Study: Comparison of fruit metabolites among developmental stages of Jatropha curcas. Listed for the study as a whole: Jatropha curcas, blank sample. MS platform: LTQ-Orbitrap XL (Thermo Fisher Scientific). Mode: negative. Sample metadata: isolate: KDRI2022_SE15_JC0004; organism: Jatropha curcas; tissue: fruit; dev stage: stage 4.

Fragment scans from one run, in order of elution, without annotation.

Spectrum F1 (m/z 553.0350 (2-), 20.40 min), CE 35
452.059 -> I=5
457.096 -> I=10
458.106 -> I=17
462.982 -> I=56
465.966 -> I=49
471.110 -> I=9
472.062 -> I=52
479.983 -> I=31
484.991 -> I=78
493.977 -> I=100
507.053 -> I=10
516.023 -> I=31
522.104 -> I=8
523.011 -> I=9
529.962 -> I=9
534.899 -> I=11
538.903 -> I=17
543.945 -> I=57
786.935 -> I=5
820.859 -> I=9
930.772 -> I=9
938.760 -> I=9

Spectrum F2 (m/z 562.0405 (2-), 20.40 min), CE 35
353.153 -> I=15
383.139 -> I=21
413.086 -> I=3
425.371 -> I=5
443.179 -> I=50
453.061 -> I=3
455.186 -> I=4
459.151 -> I=17
466.226 -> I=4
473.203 -> I=41
481.220 -> I=31
482.156 -> I=3
485.350 -> I=3
502.992 -> I=26
526.252 -> I=5
530.918 -> I=3
539.932 -> I=17
540.678 -> I=16
543.881 -> I=7
544.611 -> I=11
545.233 -> I=5
553.128 -> I=100

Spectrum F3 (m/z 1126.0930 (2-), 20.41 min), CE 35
555.515 -> I=35
973.657 -> I=30
1037.860 -> I=85
1045.514 -> I=45
1081.945 -> I=100
1107.936 -> I=52
1109.722 -> I=60
1119.719 -> I=37

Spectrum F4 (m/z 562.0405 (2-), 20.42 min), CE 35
341.096 -> I=10
382.893 -> I=39
442.946 -> I=10
458.905 -> I=73
459.728 -> I=11
474.283 -> I=35
481.007 -> I=66
484.337 -> I=22
485.978 -> I=14
488.053 -> I=22
494.279 -> I=21
503.078 -> I=42
509.984 -> I=55
516.132 -> I=29
517.346 -> I=25
521.502 -> I=13
539.845 -> I=100
543.286 -> I=46
543.952 -> I=12
545.034 -> I=12
920.538 -> I=11
955.951 -> I=33

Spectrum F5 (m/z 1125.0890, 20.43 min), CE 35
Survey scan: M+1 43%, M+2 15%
692.134 -> I=23
945.012 -> I=50
972.967 -> I=57
981.300 -> I=39
994.633 -> I=53
1064.296 -> I=39
1080.643 -> I=60
1106.793 -> I=100

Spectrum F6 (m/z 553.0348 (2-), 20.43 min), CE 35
457.235 -> I=11
458.097 -> I=20
463.069 -> I=58
465.985 -> I=38
471.153 -> I=12
472.017 -> I=46
480.013 -> I=29
484.960 -> I=71
493.951 -> I=100
507.054 -> I=9
516.111 -> I=36
522.081 -> I=8
523.022 -> I=10
529.958 -> I=10
530.998 -> I=6
534.939 -> I=11
538.928 -> I=18
544.025 -> I=55
786.875 -> I=6
820.780 -> I=10
930.733 -> I=10
938.746 -> I=8

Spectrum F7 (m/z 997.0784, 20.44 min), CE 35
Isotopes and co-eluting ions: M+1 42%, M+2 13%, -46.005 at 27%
960.934 -> I=4
978.772 -> I=100

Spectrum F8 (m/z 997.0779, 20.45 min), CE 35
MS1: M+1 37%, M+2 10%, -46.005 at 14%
934.888 -> I=2
960.925 -> I=4
978.793 -> I=100

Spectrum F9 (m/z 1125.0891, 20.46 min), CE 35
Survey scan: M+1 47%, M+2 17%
633.193 -> I=31
907.063 -> I=31
942.133 -> I=36
1019.260 -> I=46
1106.835 -> I=100

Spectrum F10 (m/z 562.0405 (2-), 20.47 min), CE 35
207.164 -> I=12
369.172 -> I=16
387.660 -> I=31
401.000 -> I=16
413.039 -> I=12
453.187 -> I=9
459.156 -> I=25
471.980 -> I=27
473.173 -> I=29
475.053 -> I=9
480.821 -> I=13
486.015 -> I=25
489.843 -> I=12
495.162 -> I=8
512.792 -> I=18
513.894 -> I=16
525.181 -> I=15
532.176 -> I=25
540.011 -> I=100
543.937 -> I=32
553.374 -> I=21
932.282 -> I=14

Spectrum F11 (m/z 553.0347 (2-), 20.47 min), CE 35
391.174 -> I=8
457.157 -> I=9
458.108 -> I=19
463.067 -> I=56
466.083 -> I=46
471.055 -> I=10
472.089 -> I=57
480.063 -> I=30
484.997 -> I=76
493.983 -> I=100
507.071 -> I=10
516.028 -> I=31
522.006 -> I=6
522.982 -> I=10
529.949 -> I=10
531.073 -> I=7
534.936 -> I=11
538.907 -> I=16
543.997 -> I=62
820.798 -> I=9
930.811 -> I=10
938.855 -> I=8

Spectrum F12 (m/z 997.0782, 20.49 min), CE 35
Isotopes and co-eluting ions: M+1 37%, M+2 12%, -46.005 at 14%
934.942 -> I=2
960.885 -> I=4
978.767 -> I=100

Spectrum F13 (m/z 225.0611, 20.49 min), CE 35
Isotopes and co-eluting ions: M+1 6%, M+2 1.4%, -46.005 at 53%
179.017 -> I=100
207.136 -> I=5

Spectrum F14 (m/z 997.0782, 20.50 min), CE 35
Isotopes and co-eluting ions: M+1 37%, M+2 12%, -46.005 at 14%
961.438 -> I=2
978.997 -> I=21
979.825 -> I=100

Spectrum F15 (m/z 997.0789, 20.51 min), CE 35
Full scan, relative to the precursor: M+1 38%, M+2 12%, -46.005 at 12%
934.938 -> I=2
961.031 -> I=3
978.775 -> I=100

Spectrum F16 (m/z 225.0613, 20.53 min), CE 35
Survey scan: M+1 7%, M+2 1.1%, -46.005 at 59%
178.952 -> I=100
207.180 -> I=6

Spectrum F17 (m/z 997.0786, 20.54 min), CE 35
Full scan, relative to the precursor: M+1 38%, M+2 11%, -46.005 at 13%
960.965 -> I=3
978.789 -> I=100

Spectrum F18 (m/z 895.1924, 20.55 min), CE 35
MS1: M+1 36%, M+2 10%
327.145 -> I=12
357.094 -> I=23
447.124 -> I=100

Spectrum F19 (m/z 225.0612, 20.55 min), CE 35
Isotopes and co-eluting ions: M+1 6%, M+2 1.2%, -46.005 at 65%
178.949 -> I=100
207.095 -> I=5

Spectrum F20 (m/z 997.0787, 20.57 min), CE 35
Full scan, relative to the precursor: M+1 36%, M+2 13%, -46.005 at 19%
934.784 -> I=2
960.916 -> I=4
978.807 -> I=100

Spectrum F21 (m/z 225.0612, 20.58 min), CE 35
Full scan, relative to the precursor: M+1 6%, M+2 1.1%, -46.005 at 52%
179.001 -> I=100
206.978 -> I=5

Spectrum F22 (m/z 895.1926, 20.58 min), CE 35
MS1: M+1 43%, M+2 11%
327.143 -> I=16
339.329 -> I=6
357.108 -> I=11
447.085 -> I=100
670.211 -> I=3
724.987 -> I=2
737.017 -> I=3
805.440 -> I=3
874.124 -> I=2
877.197 -> I=3

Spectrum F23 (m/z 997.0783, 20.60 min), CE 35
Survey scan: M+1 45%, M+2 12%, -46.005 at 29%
934.794 -> I=3
960.817 -> I=4
978.821 -> I=100

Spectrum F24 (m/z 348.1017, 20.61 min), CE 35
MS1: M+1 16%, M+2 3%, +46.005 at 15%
207.079 -> I=100
304.060 -> I=80

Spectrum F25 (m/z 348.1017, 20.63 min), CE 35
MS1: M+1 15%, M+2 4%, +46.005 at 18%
207.008 -> I=100
304.062 -> I=84

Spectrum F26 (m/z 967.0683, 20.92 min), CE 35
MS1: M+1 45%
301.113 -> I=31
302.097 -> I=6
437.195 -> I=7
450.821 -> I=5
465.044 -> I=6
613.829 -> I=8
633.270 -> I=7
635.103 -> I=23
667.419 -> I=4
759.315 -> I=4
780.644 -> I=5
787.241 -> I=4
847.087 -> I=8
877.188 -> I=7
878.847 -> I=7
886.906 -> I=4
905.120 -> I=7
916.484 -> I=5
923.034 -> I=20
934.734 -> I=100
947.096 -> I=4
948.746 -> I=42

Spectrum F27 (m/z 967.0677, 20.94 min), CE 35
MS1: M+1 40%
285.059 -> I=6
289.337 -> I=5
300.929 -> I=33
302.114 -> I=18
303.181 -> I=10
463.172 -> I=5
602.852 -> I=12
628.820 -> I=25
629.928 -> I=6
634.907 -> I=7
665.301 -> I=6
680.869 -> I=16
798.985 -> I=8
904.461 -> I=6
905.142 -> I=16
922.195 -> I=14
934.426 -> I=81
935.051 -> I=100
936.340 -> I=8
944.820 -> I=10
948.150 -> I=12
948.977 -> I=22

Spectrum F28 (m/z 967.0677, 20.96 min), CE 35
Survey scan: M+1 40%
301.013 -> I=64
301.975 -> I=12
303.010 -> I=5
434.275 -> I=6
445.134 -> I=10
465.151 -> I=7
571.025 -> I=5
603.746 -> I=5
623.426 -> I=6
634.021 -> I=5
665.470 -> I=6
864.467 -> I=5
877.235 -> I=7
887.964 -> I=4
904.791 -> I=10
905.879 -> I=7
917.762 -> I=7
933.834 -> I=10
934.878 -> I=100
935.943 -> I=65
940.764 -> I=10
949.839 -> I=55

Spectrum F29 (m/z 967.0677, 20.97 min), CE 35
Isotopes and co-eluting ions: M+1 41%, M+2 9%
301.093 -> I=37
301.979 -> I=3
407.071 -> I=3
443.697 -> I=2
444.979 -> I=7
446.093 -> I=2
447.178 -> I=7
451.195 -> I=3
461.143 -> I=4
612.987 -> I=2
633.174 -> I=5
635.206 -> I=4
764.934 -> I=3
830.864 -> I=3
887.064 -> I=6
904.804 -> I=13
906.527 -> I=5
916.835 -> I=6
922.863 -> I=3
933.234 -> I=5
934.853 -> I=100
948.659 -> I=23

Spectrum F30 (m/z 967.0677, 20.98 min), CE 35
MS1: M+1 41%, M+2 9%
276.846 -> I=4
289.160 -> I=9
301.132 -> I=53
302.023 -> I=11
303.076 -> I=4
632.928 -> I=6
634.227 -> I=5
635.306 -> I=8
641.355 -> I=4
879.668 -> I=4
897.189 -> I=6
905.085 -> I=8
905.900 -> I=10
917.304 -> I=4
923.961 -> I=8
931.880 -> I=8
934.320 -> I=6
934.985 -> I=100
936.042 -> I=32
948.619 -> I=11
949.781 -> I=19
950.746 -> I=5

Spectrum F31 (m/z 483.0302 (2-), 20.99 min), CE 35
446.971 -> I=100
451.004 -> I=28
452.072 -> I=2
464.956 -> I=5

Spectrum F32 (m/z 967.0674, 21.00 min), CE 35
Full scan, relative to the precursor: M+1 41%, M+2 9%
299.875 -> I=4
301.090 -> I=47
302.106 -> I=10
379.203 -> I=3
405.116 -> I=2
446.144 -> I=2
462.226 -> I=3
600.799 -> I=8
612.900 -> I=6
633.140 -> I=10
635.104 -> I=7
734.771 -> I=3
754.850 -> I=2
890.512 -> I=3
902.637 -> I=4
905.095 -> I=3
912.604 -> I=3
916.867 -> I=5
930.981 -> I=4
934.292 -> I=25
934.997 -> I=100
948.852 -> I=10

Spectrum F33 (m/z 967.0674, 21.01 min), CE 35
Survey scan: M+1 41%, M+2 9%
301.030 -> I=68
302.011 -> I=14
303.025 -> I=5
407.078 -> I=6
446.070 -> I=5
463.032 -> I=4
531.054 -> I=3
612.991 -> I=3
632.792 -> I=4
634.252 -> I=11
664.516 -> I=3
743.283 -> I=4
804.559 -> I=3
888.072 -> I=5
904.818 -> I=5
905.819 -> I=8
932.593 -> I=5
934.063 -> I=15
934.859 -> I=100
935.818 -> I=46
948.907 -> I=10
949.681 -> I=19

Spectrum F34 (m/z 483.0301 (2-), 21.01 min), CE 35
447.074 -> I=100
450.995 -> I=37
451.976 -> I=5
465.080 -> I=4
474.018 -> I=4

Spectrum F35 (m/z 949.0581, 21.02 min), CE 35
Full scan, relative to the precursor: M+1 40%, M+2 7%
270.994 -> I=2
299.019 -> I=11
301.083 -> I=2
868.633 -> I=3
884.810 -> I=4
894.878 -> I=4
902.929 -> I=10
912.207 -> I=4
912.875 -> I=75
930.293 -> I=12
930.929 -> I=100

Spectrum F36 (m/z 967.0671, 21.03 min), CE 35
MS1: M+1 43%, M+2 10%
301.108 -> I=47
301.990 -> I=2
331.183 -> I=2
335.102 -> I=2
407.191 -> I=3
435.183 -> I=2
452.949 -> I=2
460.955 -> I=3
494.923 -> I=2
558.794 -> I=14
601.274 -> I=3
613.808 -> I=7
865.154 -> I=2
877.143 -> I=3
886.869 -> I=3
904.985 -> I=8
923.042 -> I=9
934.755 -> I=100
939.223 -> I=2
948.779 -> I=24

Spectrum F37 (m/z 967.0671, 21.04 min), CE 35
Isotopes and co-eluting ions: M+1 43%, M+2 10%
299.956 -> I=5
301.028 -> I=82
302.118 -> I=17
303.226 -> I=4
317.801 -> I=4
463.121 -> I=5
477.091 -> I=4
513.131 -> I=6
630.994 -> I=4
633.178 -> I=4
643.195 -> I=4
753.761 -> I=5
877.791 -> I=6
903.994 -> I=5
905.343 -> I=8
906.174 -> I=8
916.942 -> I=6
934.902 -> I=100
935.958 -> I=23
937.773 -> I=4
948.853 -> I=12
949.767 -> I=8

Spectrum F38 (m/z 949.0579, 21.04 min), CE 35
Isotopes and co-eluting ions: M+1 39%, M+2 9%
299.072 -> I=6
601.016 -> I=3
885.001 -> I=3
894.837 -> I=3
902.885 -> I=7
912.794 -> I=67
930.695 -> I=100

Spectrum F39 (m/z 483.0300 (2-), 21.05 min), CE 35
447.086 -> I=100
451.005 -> I=58
451.995 -> I=8
460.938 -> I=3
465.037 -> I=18

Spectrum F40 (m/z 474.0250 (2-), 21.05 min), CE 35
443.117 -> I=3
451.022 -> I=6
452.121 -> I=10
455.909 -> I=5
464.932 -> I=100

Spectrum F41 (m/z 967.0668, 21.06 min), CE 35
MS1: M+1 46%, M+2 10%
289.171 -> I=4
300.958 -> I=51
302.012 -> I=6
407.183 -> I=2
451.231 -> I=2
461.129 -> I=3
613.510 -> I=3
614.703 -> I=3
629.033 -> I=4
633.104 -> I=4
664.908 -> I=4
877.052 -> I=5
886.949 -> I=4
904.899 -> I=13
930.550 -> I=4
934.064 -> I=11
934.985 -> I=100
948.669 -> I=19

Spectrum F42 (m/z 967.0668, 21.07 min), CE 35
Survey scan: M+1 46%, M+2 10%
298.362 -> I=2
300.964 -> I=75
302.089 -> I=13
303.175 -> I=3
445.023 -> I=4
446.012 -> I=4
462.179 -> I=7
463.165 -> I=10
570.027 -> I=5
602.860 -> I=3
615.471 -> I=7
629.009 -> I=4
632.963 -> I=4
635.147 -> I=5
904.784 -> I=11
905.746 -> I=7
922.919 -> I=10
934.028 -> I=8
934.864 -> I=100
935.874 -> I=29
948.891 -> I=13
949.801 -> I=13

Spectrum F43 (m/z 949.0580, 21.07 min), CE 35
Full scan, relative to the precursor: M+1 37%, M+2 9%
298.993 -> I=6
601.044 -> I=2
885.108 -> I=2
894.826 -> I=4
902.942 -> I=7
912.313 -> I=8
912.935 -> I=59
930.725 -> I=100

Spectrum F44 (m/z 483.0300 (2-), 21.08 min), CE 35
330.899 -> I=2
423.076 -> I=3
425.164 -> I=2
438.997 -> I=3
447.152 -> I=100
451.067 -> I=71
452.131 -> I=20
460.993 -> I=3
465.050 -> I=17
473.874 -> I=8
634.990 -> I=3

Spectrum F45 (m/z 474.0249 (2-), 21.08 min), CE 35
438.125 -> I=3
443.046 -> I=3
451.056 -> I=8
452.047 -> I=9
456.002 -> I=6
464.960 -> I=100

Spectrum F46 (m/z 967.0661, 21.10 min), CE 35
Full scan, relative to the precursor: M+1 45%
301.077 -> I=35
302.049 -> I=5
443.320 -> I=3
445.791 -> I=2
465.085 -> I=3
601.020 -> I=2
905.089 -> I=2
916.993 -> I=3
934.005 -> I=52
934.891 -> I=100
948.559 -> I=12

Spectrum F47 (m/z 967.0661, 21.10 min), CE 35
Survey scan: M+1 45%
300.278 -> I=4
301.117 -> I=23
302.157 -> I=6
302.953 -> I=3
445.941 -> I=2
447.078 -> I=2
614.867 -> I=3
905.599 -> I=5
933.319 -> I=4
934.832 -> I=100
935.952 -> I=27
948.717 -> I=7
949.748 -> I=8

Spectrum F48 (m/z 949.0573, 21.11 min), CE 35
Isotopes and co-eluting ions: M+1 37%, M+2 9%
299.117 -> I=7
868.911 -> I=2
884.970 -> I=4
886.937 -> I=2
902.928 -> I=9
912.240 -> I=4
912.891 -> I=58
930.794 -> I=100

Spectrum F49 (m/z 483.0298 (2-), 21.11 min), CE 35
407.170 -> I=2
439.196 -> I=8
447.080 -> I=83
450.946 -> I=100
452.093 -> I=15
456.114 -> I=3
460.801 -> I=6
464.428 -> I=7
465.080 -> I=46
469.621 -> I=3
473.827 -> I=16
474.772 -> I=3
635.077 -> I=3
766.629 -> I=2

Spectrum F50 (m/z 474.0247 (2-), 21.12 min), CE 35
443.100 -> I=3
451.007 -> I=6
451.993 -> I=9
456.014 -> I=7
464.927 -> I=100

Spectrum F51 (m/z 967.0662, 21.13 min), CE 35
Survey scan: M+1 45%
301.137 -> I=19
302.030 -> I=4
303.083 -> I=3
615.055 -> I=3
633.028 -> I=4
904.926 -> I=3
916.919 -> I=2
932.755 -> I=3
933.934 -> I=26
934.971 -> I=100
948.717 -> I=7

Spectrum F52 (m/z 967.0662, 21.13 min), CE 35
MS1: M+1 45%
301.083 -> I=18
302.110 -> I=5
303.094 -> I=4
445.020 -> I=3
446.027 -> I=2
513.873 -> I=2
614.923 -> I=3
615.928 -> I=2
632.921 -> I=3
634.170 -> I=2
934.253 -> I=11
934.889 -> I=100
935.919 -> I=28
948.608 -> I=3
949.676 -> I=8

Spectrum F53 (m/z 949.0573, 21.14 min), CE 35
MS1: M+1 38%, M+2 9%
299.009 -> I=8
601.001 -> I=3
868.899 -> I=2
884.962 -> I=3
894.765 -> I=3
902.925 -> I=7
912.779 -> I=62
930.706 -> I=100

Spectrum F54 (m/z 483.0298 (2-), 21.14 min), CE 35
271.030 -> I=3
298.860 -> I=2
313.216 -> I=3
425.185 -> I=3
439.129 -> I=12
447.193 -> I=56
450.979 -> I=100
452.028 -> I=13
455.593 -> I=2
461.205 -> I=11
464.997 -> I=35
468.961 -> I=3
474.127 -> I=10
635.059 -> I=2

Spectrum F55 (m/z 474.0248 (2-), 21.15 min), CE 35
438.035 -> I=3
443.045 -> I=3
450.993 -> I=5
452.048 -> I=10
456.073 -> I=7
460.002 -> I=3
464.906 -> I=100

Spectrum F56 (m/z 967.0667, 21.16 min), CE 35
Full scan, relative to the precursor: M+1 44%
301.015 -> I=13
302.070 -> I=4
303.371 -> I=2
445.101 -> I=3
461.144 -> I=2
463.114 -> I=3
614.074 -> I=3
614.838 -> I=2
632.850 -> I=3
635.238 -> I=2
933.881 -> I=15
934.953 -> I=100
948.828 -> I=9

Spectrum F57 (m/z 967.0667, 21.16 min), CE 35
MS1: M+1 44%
300.929 -> I=18
302.141 -> I=7
614.249 -> I=2
615.007 -> I=3
632.933 -> I=5
905.951 -> I=2
932.947 -> I=2
934.141 -> I=9
934.848 -> I=100
935.907 -> I=22
948.896 -> I=9
949.867 -> I=12

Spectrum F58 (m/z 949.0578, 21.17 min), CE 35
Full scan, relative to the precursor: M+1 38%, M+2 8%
299.027 -> I=8
601.038 -> I=2
884.735 -> I=3
902.828 -> I=5
912.783 -> I=66
930.128 -> I=9
930.747 -> I=100

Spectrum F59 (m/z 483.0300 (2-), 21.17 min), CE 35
271.137 -> I=3
301.180 -> I=2
338.884 -> I=4
422.939 -> I=4
430.066 -> I=2
437.273 -> I=3
439.123 -> I=14
442.055 -> I=4
447.016 -> I=61
451.129 -> I=100
451.972 -> I=19
452.703 -> I=3
465.039 -> I=45
466.997 -> I=4
469.107 -> I=4
473.913 -> I=22

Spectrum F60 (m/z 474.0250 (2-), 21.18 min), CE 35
438.042 -> I=2
443.105 -> I=4
451.098 -> I=6
452.002 -> I=10
455.971 -> I=4
464.988 -> I=100

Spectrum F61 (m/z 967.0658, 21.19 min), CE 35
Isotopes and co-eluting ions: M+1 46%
299.199 -> I=3
300.373 -> I=3
301.042 -> I=18
303.101 -> I=4
443.183 -> I=2
461.816 -> I=2
495.083 -> I=3
569.696 -> I=2
599.736 -> I=2
613.046 -> I=3
629.220 -> I=2
633.052 -> I=3
721.104 -> I=3
797.001 -> I=3
876.379 -> I=3
904.917 -> I=3
916.891 -> I=2
922.603 -> I=4
934.169 -> I=25
934.851 -> I=100
935.461 -> I=3
948.706 -> I=14

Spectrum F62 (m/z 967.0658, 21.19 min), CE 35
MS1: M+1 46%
301.115 -> I=13
302.044 -> I=8
303.090 -> I=4
339.135 -> I=2
462.833 -> I=7
464.224 -> I=4
494.085 -> I=3
504.925 -> I=3
614.789 -> I=2
634.060 -> I=7
835.767 -> I=3
887.655 -> I=6
891.126 -> I=2
906.250 -> I=3
934.238 -> I=17
934.933 -> I=100
935.841 -> I=32
948.599 -> I=13
949.691 -> I=18

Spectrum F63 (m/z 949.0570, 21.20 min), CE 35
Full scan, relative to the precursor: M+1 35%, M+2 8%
271.159 -> I=2
298.981 -> I=5
601.029 -> I=2
868.952 -> I=2
884.767 -> I=4
902.745 -> I=8
912.749 -> I=69
930.181 -> I=4
930.862 -> I=100
